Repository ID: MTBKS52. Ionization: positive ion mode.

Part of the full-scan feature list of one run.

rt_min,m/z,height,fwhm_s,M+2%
3.51,611.112,2.0e2,3,-
3.55,702.148,8.5e1,2,-
3.60,582.109,2.9e3,3,7
3.60,1161.180,4.1e2,2,26
3.61,579.086,1.3e2,3,-
3.61,613.088,1.2e2,3,-
3.61,436.146,1.1e2,11,-
3.62,580.100,1.5e2,4,-
3.64,177.052,1.3e2,4,-
3.67,449.078,1.4e2,3,-
3.68,467.083,1.0e2,6,-
3.78,595.120,3.4e2,4,-
3.78,743.140,8.5e1,3,-
3.79,265.144,1.2e2,3,-
3.81,582.109,3.2e3,6,7
3.81,580.099,2.0e2,7,-
3.81,1741.270,1.2e2,5,-
3.84,727.143,9.5e1,3,-
3.85,603.090,8.7e1,6,-
3.86,563.094,2.8e2,3,-
3.86,608.055,8.8e1,5,-
3.86,406.145,8.4e1,4,-
3.86,1161.181,3.9e2,3,19
3.86,245.176,2.3e2,4,-
3.86,613.091,1.7e2,6,-
3.86,579.087,1.2e2,7,-
3.86,1741.242,1.2e2,3,-
3.87,422.136,8.8e1,4,-
3.88,1145.193,2.2e2,3,-
3.89,566.114,2.6e3,3,6
3.89,547.104,2.0e2,3,-
3.90,233.074,1.3e2,4,-
3.92,209.148,1.0e2,4,-
3.92,612.118,4.9e3,3,-
3.92,1221.195,3.0e2,3,28
3.92,664.019,1.8e2,3,-
3.92,1831.271,1.0e2,2,-
3.93,449.077,4.0e2,3,-
3.93,665.024,1.7e2,4,-
3.93,1274.110,1.3e2,4,-
3.94,643.100,1.9e2,4,9
3.94,609.098,1.6e2,3,-
3.94,633.098,9.2e1,4,-
3.95,515.101,1.3e2,3,-
3.97,757.157,9.2e1,3,-
3.98,291.162,9.7e1,3,-
4.00,596.125,2.1e2,2,-
4.03,209.149,1.3e2,3,-
4.06,566.115,2.3e3,3,6
4.06,245.177,2.1e2,3,-
4.08,341.065,2.9e2,3,-
4.08,727.148,2.0e2,3,-
4.08,787.162,1.6e2,3,-
4.08,1068.015,1.3e2,2,-
4.08,433.992,9.9e1,4,-
4.09,729.987,2.5e2,3,22
4.09,437.966,1.1e2,4,-
4.11,611.119,2.6e2,4,-
4.12,449.068,2.8e3,4,-
4.12,450.080,9.3e2,3,-
4.12,448.072,1.7e2,3,-
4.14,773.129,1.5e2,3,-
4.15,587.090,1.0e2,5,-
4.16,566.115,3.6e3,4,6
4.16,547.104,4.0e2,3,-
4.16,1129.201,2.0e2,3,-
4.16,1694.300,1.2e2,2,-
4.16,1182.099,9.7e1,3,-
4.26,237.181,8.7e1,5,-
4.29,596.123,5.0e3,4,9
4.29,433.083,5.6e2,3,-
4.29,648.027,2.1e2,3,-
4.29,1242.115,1.7e2,3,-
4.29,596.677,1.6e2,5,-
4.30,617.099,1.1e2,4,-
4.34,480.188,7.9e2,3,-
4.35,158.961,9.0e1,19,-
4.38,179.068,1.2e2,3,-
4.39,758.136,3.8e3,3,8
4.39,565.112,3.4e2,3,-
4.39,811.049,8.6e1,4,-
4.41,787.138,6.1e3,3,14
4.41,1411.247,1.2e2,3,-
4.42,626.130,5.2e3,3,10
4.42,482.204,5.6e2,3,6
4.42,463.092,2.9e2,3,-
4.42,626.704,1.7e2,3,-
4.42,1302.133,1.0e2,2,-
4.43,678.033,1.5e2,4,-
4.43,679.038,1.4e2,4,-
4.43,819.134,8.9e1,4,-
4.46,480.188,6.8e2,4,-
4.50,482.204,4.0e2,3,-
4.51,771.152,1.0e2,3,-
4.52,683.088,1.4e3,3,11
4.52,684.089,4.8e2,2,-
4.52,653.084,1.8e2,3,-
4.52,626.136,1.1e2,5,-
4.53,596.125,1.2e2,6,-
4.56,433.084,5.4e2,3,-
